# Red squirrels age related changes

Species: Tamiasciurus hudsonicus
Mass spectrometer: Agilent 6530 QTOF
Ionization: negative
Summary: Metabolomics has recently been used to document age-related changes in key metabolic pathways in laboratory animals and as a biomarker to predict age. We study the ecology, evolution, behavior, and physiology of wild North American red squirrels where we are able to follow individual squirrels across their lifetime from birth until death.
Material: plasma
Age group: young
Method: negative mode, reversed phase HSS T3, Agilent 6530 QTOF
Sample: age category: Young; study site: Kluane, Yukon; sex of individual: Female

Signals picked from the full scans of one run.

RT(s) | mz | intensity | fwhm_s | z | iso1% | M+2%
315 | 205.839 | 1.6e3 | 15 | - | - | -
316 | 131.071 | 2.8e3 | 8 | - | - | -
320 | 263.103 | 2.3e3 | 7 | - | - | -
320 | 196.060 | 1.6e3 | 8 | - | - | -
320 | 159.066 | 3.4e3 | 7 | 1 | 16 | -
321 | 259.108 | 5.8e3 | 5 | 1 | 23 | 100
322 | 479.120 | 1.9e3 | 11 | 1 | 36 | -
323 | 410.072 | 1.9e3 | 8 | - | - | -
326 | 175.097 | 2.4e3 | 8 | - | - | -
326 | 230.103 | 2.5e3 | 5 | - | - | -
326 | 263.901 | 1.7e3 | 10 | - | - | -
327 | 152.035 | 2.0e3 | 3 | - | - | -
327 | 400.068 | 1.7e3 | 12 | - | - | -
327 | 197.019 | 3.8e3 | 10 | - | - | -
327 | 266.995 | 2.5e3 | 8 | 1 | 20 | -
327 | 261.902 | 2.2e3 | 10 | - | - | -
328 | 194.996 | 6.2e3 | 8 | 1 | 13 | -
328 | 297.064 | 4.9e3 | 7 | - | - | -
328 | 262.909 | 2.9e3 | 8 | - | - | -
328 | 264.907 | 1.8e3 | 10 | - | - | -
328 | 201.076 | 2.7e3 | 5 | - | - | -
330 | 163.040 | 7.2e3 | 11 | 1 | 12 | -
331 | 91.056 | 1.8e3 | 10 | - | - | -
332 | 203.092 | 3.9e3 | 5 | - | - | -
334 | 187.007 | 5.4e3 | 5 | - | - | -
334 | 197.024 | 1.8e3 | 3 | - | - | -
336 | 191.025 | 2.2e3 | 13 | - | - | -
337 | 278.114 | 2.1e3 | 7 | - | - | -
337 | 248.108 | 1.8e3 | 5 | - | - | -
337 | 189.030 | 4.1e3 | 8 | - | - | -
339 | 341.088 | 3.0e3 | 5 | - | - | -
339 | 285.131 | 2.6e3 | 7 | 1 | 23 | -
339 | 494.151 | 2.5e3 | 4 | 1 | 25 | -
339 | 255.936 | 2.1e3 | 6 | - | - | -
339 | 261.030 | 1.9e3 | 6 | - | - | -
340 | 477.161 | 1.1e4 | 5 | 1 | 25 | 9
340 | 199.058 | 9.8e3 | 9 | - | - | -
340 | 59.015 | 6.9e3 | 8 | - | - | -
340 | 563.235 | 6.6e3 | 4 | 1 | 28 | 8
340 | 545.149 | 2.7e3 | 5 | 1 | 31 | -
